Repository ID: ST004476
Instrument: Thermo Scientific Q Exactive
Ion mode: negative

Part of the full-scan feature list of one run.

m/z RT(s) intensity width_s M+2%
145.077 226 1.7e5 41 -
194.057 226 1.7e5 30 -
276.029 226 9.1e4 22 -
79.957 227 1.1e5 50 -
226.029 227 1.0e5 19 -
191.057 227 9.5e4 42 -
172.142 227 7.3e4 83 -
248.973 227 7.2e4 53 -
82.041 227 9.4e4 24 -
105.960 227 1.7e5 67 -
269.212 228 8.4e4 24 -
124.984 228 7.5e4 9 -
230.024 228 6.8e4 22 -
81.046 228 3.7e5 41 -
166.062 228 2.3e5 31 -
144.045 229 3.5e5 39 -
192.078 229 1.5e5 41 20
281.248 229 1.4e5 41 -
189.140 229 1.0e5 38 -
206.942 229 6.5e4 39 -
186.104 229 1.3e5 46 -
117.004 229 7.3e4 126 -
105.046 230 3.1e5 50 -
147.093 230 6.1e4 40 -
205.160 230 1.4e5 39 -
125.036 230 9.5e4 35 -
97.965 230 2.1e5 11 -
99.973 230 9.5e4 15 -
221.129 230 7.8e4 39 -
228.045 230 6.6e4 26 -
99.962 230 6.6e4 10 -
174.964 231 8.4e4 16 -
101.970 231 7.2e4 15 -
132.046 231 8.3e4 32 -
191.108 232 1.0e5 39 -
133.077 232 8.0e4 40 -
192.020 232 6.2e4 24 -
253.144 232 5.9e4 8 -
175.124 232 1.7e5 39 -
117.983 232 1.4e5 16 -
311.169 232 1.0e5 37 -
119.980 232 8.7e4 16 -
191.119 232 7.7e4 34 -
116.004 232 1.9e5 25 -
118.001 233 1.3e5 22 -
166.994 233 1.1e5 52 -
151.043 233 8.1e4 36 -
172.048 233 6.5e4 22 -
116.929 233 3.7e5 38 -
144.035 233 1.4e5 18 -
158.127 234 1.5e5 15 -
171.004 234 8.6e4 98 -
163.076 234 2.4e5 6 -
227.015 234 8.4e4 32 -
325.184 235 8.6e4 40 -
224.007 235 1.1e5 131 -
170.051 235 1.0e5 23 -
271.228 235 9.2e4 10 -
146.032 235 9.0e4 19 -
222.010 235 8.9e4 132 -
226.004 235 5.8e4 130 -
149.061 237 3.8e5 6 -
141.020 237 1.5e5 53 -
235.181 238 5.8e4 12 -
213.150 238 6.8e4 11 -
163.113 238 6.0e4 32 -
92.025 238 1.5e5 30 -
120.057 238 6.6e4 24 -
148.952 240 5.8e4 10 -
217.042 242 1.2e5 5 -
199.134 242 7.1e4 11 -
435.202 242 7.4e4 6 -
411.158 242 6.3e4 5 -
237.077 243 5.7e4 6 -
80.965 244 2.0e5 134 -
200.050 244 9.2e4 26 -
215.165 245 5.7e4 7 -
267.090 245 4.9e5 6 5
187.134 245 1.2e5 5 -
243.046 245 1.1e5 6 -
241.030 246 2.3e5 6 -
215.015 246 1.8e5 10 -
243.027 246 8.8e4 6 -
154.994 246 7.9e4 36 -
217.012 246 6.6e4 13 -
95.025 247 3.9e5 10 -
297.134 248 5.9e4 6 -
695.331 248 5.8e4 8 -
357.156 250 6.1e4 8 -
333.111 250 1.1e5 7 -
208.935 254 7.4e4 42 -
173.004 258 2.4e5 6 -
202.929 260 7.2e4 98 -
118.970 267 8.0e4 94 -
121.031 270 9.9e4 74 -
105.989 272 1.5e5 168 -
132.057 289 6.3e4 3 -
330.919 292 6.6e4 124 -
96.960 295 1.1e5 3 -
132.057 301 6.5e4 4 -
729.003 304 5.9e4 23 -
764.671 308 6.2e4 8 -
586.664 316 6.0e4 6 -
677.997 317 6.0e4 27 -
983.338 317 5.7e4 3 -
925.677 317 6.1e4 5 -
977.349 317 5.8e4 6 -
676.333 318 5.8e4 13 -
754.507 320 5.7e4 8 -
158.040 320 1.8e5 90 -
871.342 320 5.7e4 8 -
587.329 321 8.4e4 2 -
755.505 322 8.1e4 8 -
756.504 322 8.0e4 15 -
799.342 322 6.5e4 6 -
729.003 322 6.3e4 23 -
698.661 322 5.8e4 17 -
70.926 323 6.7e4 34 -
927.675 324 6.6e4 8 -
918.508 324 6.4e4 14 -
838.505 324 5.9e4 11 -
643.660 325 6.1e4 11 -
657.334 325 5.9e4 12 -
759.500 326 6.3e4 26 -
600.490 327 9.7e4 9 -
943.509 327 8.4e4 8 -
661.328 327 6.4e4 27 -
70.965 327 6.6e4 23 -
141.030 327 6.5e4 26 -
696.330 327 6.1e4 10 -
676.001 330 7.3e4 6 -
677.665 330 7.3e4 10 -
622.666 330 6.0e4 3 -
820.338 331 6.3e4 23 -
70.927 332 7.5e4 7 -
624.661 332 9.3e4 2 -
837.506 332 7.0e4 15 -
390.986 332 7.0e4 13 -
702.502 332 6.4e4 11 -
943.345 332 5.9e4 6 -
764.006 333 6.1e4 23 -
732.997 334 6.0e4 6 -
424.990 334 5.8e4 10 -
728.004 334 7.1e4 18 -
927.674 335 6.6e4 6 -
676.001 335 6.3e4 6 -
70.927 337 6.6e4 3 -
498.658 337 6.6e4 19 -
819.006 337 6.7e4 6 -
675.667 338 7.6e4 12 -
705.497 338 6.3e4 4 -
943.345 339 6.3e4 2 -
331.961 342 6.7e4 5 -
819.672 342 8.2e4 24 -
624.662 342 7.1e4 12 -
758.501 342 8.0e4 31 -
703.501 342 7.6e4 17 -
927.673 342 6.5e4 7 -
603.665 343 6.5e4 8 -
836.508 343 5.7e4 7 -
555.322 344 5.8e4 7 -
917.510 344 7.3e4 10 -
661.994 345 7.3e4 13 -
839.668 345 7.3e4 12 -
694.334 345 7.0e4 3 -
891.008 345 6.4e4 8 -
620.002 345 6.3e4 72 -
499.989 345 7.5e4 17 -
925.013 345 6.4e4 5 -
918.508 346 7.2e4 12 -
692.004 346 1.0e5 6 -
639.000 346 6.8e4 3 -
141.031 347 7.2e4 4 -
870.676 347 7.2e4 7 -
981.009 347 7.1e4 3 -
732.998 347 6.2e4 2 -
696.331 347 6.0e4 15 -
928.341 347 5.8e4 4 -
948.004 348 6.1e4 3 -
891.506 348 5.9e4 4 -
549.997 348 7.4e4 4 -
981.672 348 6.3e4 2 -
198.970 348 6.0e4 52 -
768.666 348 7.0e4 28 -
732.664 348 6.5e4 4 -
603.666 348 5.9e4 3 -
499.324 349 6.7e4 13 -
980.343 349 5.8e4 7 -
566.998 349 7.5e4 32 -
465.652 349 7.0e4 6 -
661.994 349 5.9e4 9 -
644.326 349 5.7e4 5 -
442.659 350 7.3e4 13 -
976.685 350 5.9e4 6 -
927.675 351 6.6e4 7 -
919.508 351 6.5e4 4 -
427.321 351 6.2e4 3 -
946.507 352 8.5e4 8 -
705.496 352 6.5e4 8 -
393.650 352 5.7e4 7 -
